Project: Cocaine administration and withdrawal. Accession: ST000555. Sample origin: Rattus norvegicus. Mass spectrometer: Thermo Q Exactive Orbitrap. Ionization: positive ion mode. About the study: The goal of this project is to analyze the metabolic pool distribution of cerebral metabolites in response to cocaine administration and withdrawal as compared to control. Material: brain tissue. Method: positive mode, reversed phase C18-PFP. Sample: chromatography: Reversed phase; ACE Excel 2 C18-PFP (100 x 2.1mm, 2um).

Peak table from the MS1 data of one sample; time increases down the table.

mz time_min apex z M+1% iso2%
842.0 4.70 2.4e4 - - -
507.0 4.70 2.3e4 - - -
498.4 4.70 2.2e4 - - -
495.9 4.70 2.1e4 - - -
608.4 4.71 6.1e4 - - -
94.4 4.71 4.9e4 - - -
505.4 4.71 3.7e4 - - -
760.2 4.71 2.7e4 - - -
749.1 4.71 2.7e4 - - -
233.7 4.71 2.4e4 - - -
519.2 4.71 2.2e4 - - -
611.9 4.72 7.2e4 - - -
612.9 4.72 6.4e4 - - -
598.2 4.72 4.6e4 - - -
506.3 4.72 3.2e4 - - -
601.4 4.72 3.1e4 - - -
206.6 4.72 3.0e4 - - -
502.7 4.72 2.4e4 - - -
621.7 4.73 7.4e4 - - -
613.7 4.73 7.0e4 1 24 -
620.8 4.73 6.5e4 - - -
261.2 4.73 5.0e4 - - -
622.5 4.73 4.8e4 - - -
606.9 4.73 4.7e4 - - -
630.4 4.73 4.5e4 - - -
983.6 4.73 4.2e4 - - -
517.7 4.73 4.1e4 - - -
609.9 4.73 4.1e4 - - -
610.8 4.73 3.6e4 - - -
513.0 4.73 3.1e4 - - -
316.2 4.73 3.1e4 - - -
771.4 4.73 3.0e4 - - -
297.9 4.73 3.0e4 - - -
408.4 4.73 2.9e4 - - -
493.2 4.73 2.8e4 - - -
619.1 4.73 2.6e4 - - -
525.9 4.73 2.6e4 - - -
270.8 4.73 2.5e4 - - -
499.0 4.73 2.2e4 - - -
995.3 4.73 8.7e4 - - -
917.8 4.73 8.1e4 - - -
629.5 4.73 5.0e4 - - -
625.9 4.73 4.6e4 1 61 -
631.3 4.73 4.4e4 - - -
528.6 4.73 3.9e4 - - -
270.2 4.73 3.9e4 - - -
623.2 4.73 3.3e4 - - -
621.1 4.73 3.1e4 - - -
510.7 4.73 2.9e4 - - -
157.2 4.73 2.6e4 - - -
514.0 4.73 2.1e4 - - -
639.2 4.74 6.0e4 - - -
638.2 4.74 4.6e4 - - -
624.1 4.74 4.1e4 - - -
624.9 4.74 3.3e4 - - -
260.1 4.74 3.3e4 - - -
628.0 4.74 2.8e4 - - -
520.0 4.74 2.3e4 - - -
648.0 4.75 6.1e4 - - -
640.2 4.75 5.0e4 - - -
543.8 4.75 4.5e4 - - -
535.9 4.75 3.4e4 - - -
525.2 4.75 3.4e4 - - -
531.8 4.75 2.2e4 - - -
539.8 4.75 6.3e4 1 37 -
556.8 4.75 5.1e4 - - -
244.2 4.75 4.5e4 - - -
657.7 4.75 4.4e4 - - -
551.5 4.75 4.4e4 - - -
549.5 4.75 4.4e4 - - -
965.9 4.75 3.7e4 - - -
550.2 4.75 3.6e4 - - -
642.1 4.75 3.4e4 - - -
658.9 4.75 3.1e4 - - -
670.1 4.75 2.5e4 - - -
117.4 4.75 2.4e4 - - -
665.8 4.75 2.4e4 - - -
401.4 4.76 6.0e4 1 27 -
547.1 4.76 4.9e4 1 52 -
550.7 4.76 4.4e4 - - -
673.4 4.76 3.2e4 - - -
554.3 4.76 2.5e4 - - -
395.3 4.77 5.9e4 - - -
379.2 4.77 5.1e4 - - -
571.7 4.77 4.2e4 - - -
569.8 4.77 4.0e4 - - -
564.2 4.77 3.1e4 - - -
572.4 4.77 3.1e4 - - -
570.6 4.77 2.9e4 - - -
568.7 4.77 2.8e4 - - -
268.4 4.77 2.5e4 - - -
271.9 4.77 2.1e4 - - -
936.0 4.78 8.3e4 - - -
926.5 4.78 5.0e4 - - -
992.6 4.78 4.4e4 - - -
578.8 4.78 3.6e4 - - -
426.0 4.78 3.5e4 1 42 -
558.1 4.78 3.5e4 - - -
210.9 4.78 2.7e4 - - -
954.0 4.78 2.6e4 - - -
